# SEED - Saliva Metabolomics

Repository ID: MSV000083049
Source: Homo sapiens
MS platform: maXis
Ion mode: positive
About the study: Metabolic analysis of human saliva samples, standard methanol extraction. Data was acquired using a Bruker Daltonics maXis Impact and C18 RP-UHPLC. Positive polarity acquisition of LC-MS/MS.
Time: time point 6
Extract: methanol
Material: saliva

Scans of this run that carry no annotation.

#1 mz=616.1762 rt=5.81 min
616.175   100;
557.163   31;
558.166   11;
614.178   6;
555.166   3;
559.167   3;
498.154   1;
540.003   1;
557.098   1;
556.176   1;
499.158   1

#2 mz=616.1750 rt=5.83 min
616.175   100;
557.161   41;
558.165   16;
614.179   8;
559.169   4;
555.167   3;
498.151   3;
556.169   1

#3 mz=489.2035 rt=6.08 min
246.979   100;
228.968   92;
397.156   87;
415.167   76;
131.002   40;
149.012   36;
398.157   16;
311.125   12;
433.178   10;
399.152   10;
487.328   10;
167.023   8;
264.990   8;
416.173   7;
341.129   7;
248.978   6;
230.966   5;
112.993   5;
250.969   5;
247.986   4;
359.146   4;
164.925   4;
142.941   4

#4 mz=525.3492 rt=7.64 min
525.347   100;
283.263   12;
199.136   10

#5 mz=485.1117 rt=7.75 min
485.110   100;
375.172   43;
319.109   22;
263.046   14;
376.175   9;
90.978   5

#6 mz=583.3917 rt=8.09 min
583.390   100;
583.822   2

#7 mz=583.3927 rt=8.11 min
583.392   100;
583.889   64;
582.473   4

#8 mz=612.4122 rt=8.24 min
612.414   100;
389.262   4

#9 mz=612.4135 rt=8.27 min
612.411   100;
609.366   2

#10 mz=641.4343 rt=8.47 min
641.435   100;
389.243   3;
311.294   2;
153.004   2

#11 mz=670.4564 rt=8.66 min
670.454   100;
447.293   3;
311.294   3;
313.205   3

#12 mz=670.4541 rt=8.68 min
670.454   100;
312.301   4

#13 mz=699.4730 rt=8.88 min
339.290   100;
699.476   37;
340.292   14;
364.263   13;
561.520   10;
266.284   10;
184.073   8;
311.258   8;
135.116   6;
279.268   6;
97.103   6;
562.528   6;
308.295   5;
265.256   4;
149.132   4;
107.087   4;
280.265   3;
365.259   3;
155.009   3;
312.259   3;
247.245   3;
81.069   2;
95.085   2;
219.216   2;
121.104   2;
603.532   2

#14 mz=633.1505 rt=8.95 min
633.149   100;
357.069   11;
356.072   6;
299.063   5;
355.068   5;
287.009   5;
223.065   5;
301.063   4;
300.064   4;
224.063   4;
285.010   3;
358.068   3;
225.063   3;
281.051   3;
361.026   3;
286.010   3;
268.997   2;
359.031   2;
167.056   2;
226.047   2;
268.001   2;
341.021   2;
431.090   1;
207.037   1;
359.072   1;
267.003   1;
227.040   1;
209.033   1;
149.045   1;
283.046   1;
360.027   1;
373.098   1;
372.099   1;
342.016   1;
343.027   1;
362.026   1

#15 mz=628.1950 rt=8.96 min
355.070   100;
223.064   48;
299.063   44;
285.011   41;
225.041   29;
356.070   27;
357.069   27;
359.027   20;
300.063   17;
267.002   17;
224.064   15;
281.052   15;
341.021   13;
429.085   11;
360.029   11;
149.046   10;
286.012   8;
73.048   8;
358.070   7;
342.019   7;
287.006   7;
361.023   6;
372.105   6;
297.084   6;
227.042   5;
371.101   5;
283.048   5;
303.026   5;
373.076   5;
208.031   4;
226.047   4;
268.001   4;
167.053   4;
268.997   4;
343.015   3;
282.049   3

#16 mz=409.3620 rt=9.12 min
184.073   100;
264.270   24;
86.099   12;
125.000   12;
184.891   7;
265.274   6;
185.077   5

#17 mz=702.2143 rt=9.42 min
355.070   100;
223.065   36;
359.030   36;
299.062   35;
356.071   28;
285.011   24;
371.101   22;
357.069   22;
184.073   18;
341.019   17;
360.030   17;
339.291   16;
225.043   16;
266.998   16;
429.088   15;
281.051   15;
300.064   13;
563.540   10;
297.083   10;
431.086   10;
372.101   9;
301.057   9;
167.056   8;
430.093   8;
286.012   7;
149.046   7;
361.028   7;
445.117   6;
73.047   6;
147.065   6;
373.090   6;
224.064   6;
340.294   5;
287.009   5;
282.055   4;
358.074   4

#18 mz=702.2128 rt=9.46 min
184.073   100;
563.537   48;
339.289   48;
355.071   43;
299.062   25;
223.063   23;
359.030   22;
564.539   21;
281.051   17;
340.291   17;
356.071   14;
429.088   12;
341.018   11;
364.261   11;
357.072   10;
371.103   10;
300.060   8;
430.084   8;
267.000   8;
225.046   7;
285.007   6;
264.276   5;
286.008   5;
431.093   5;
308.298   5;
373.099   5;
311.264   5;
358.067   5;
224.066   5;
280.262   5;
242.838   5;
605.548   4;
360.029   4

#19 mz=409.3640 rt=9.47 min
184.074   100;
264.268   26;
125.001   12;
265.275   8;
86.098   7;
185.078   7;
81.071   5;
181.026   4;
163.016   4

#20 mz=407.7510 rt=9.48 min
184.074   100;
264.269   25;
124.999   19;
86.097   12;
185.076   10;
265.274   8;
262.253   6;
405.182   5;
352.189   4

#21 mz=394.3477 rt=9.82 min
394.347   100;
134.098   12;
184.073   8;
184.890   5;
264.269   4;
323.261   3;
135.099   3;
193.086   2;
262.257   2;
86.096   2

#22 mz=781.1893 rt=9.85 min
184.074   100;
781.188   60;
357.069   10;
355.071   8;
185.076   5;
299.064   5;
146.982   4;
356.071   4;
597.488   4;
721.473   4;
360.030   3;
361.028   3;
125.001   3;
300.065   3;
359.031   3;
285.009   3;
281.052   2;
431.086   2;
223.064   2;
373.098   2

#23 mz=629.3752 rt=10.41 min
629.371   100;
585.534   14;
355.070   4;
627.541   4;
586.534   4

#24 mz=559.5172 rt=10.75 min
559.516   100;
557.500   10;
80.949   7;
216.922   7;
209.079   6;
557.289   6;
557.443   6;
251.129   6;
196.863   5;
237.114   5;
138.908   5;
340.774   5;
123.040   5;
226.948   4;
137.057   4;
82.947   4

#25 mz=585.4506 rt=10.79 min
585.450   100;
529.386   6;
277.146   4;
123.043   4;
353.189   3;
238.118   2;
213.021   2

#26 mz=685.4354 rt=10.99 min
685.436   100

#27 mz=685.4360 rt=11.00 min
685.436   100

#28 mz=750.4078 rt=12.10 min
709.381   100;
711.381   52;
710.385   52;
712.384   20;
713.387   4;
693.352   2

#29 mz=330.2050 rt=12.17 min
165.115   100;
124.088   87;
148.087   46;
207.124   25;
230.140   25;
166.100   14;
125.091   8;
149.071   8;
83.062   7;
292.061   5;
231.132   4;
107.062   3;
189.120   3;
125.073   3;
213.114   3;
208.129   3;
91.055   3;
218.867   3;
240.265   3;
190.097   3
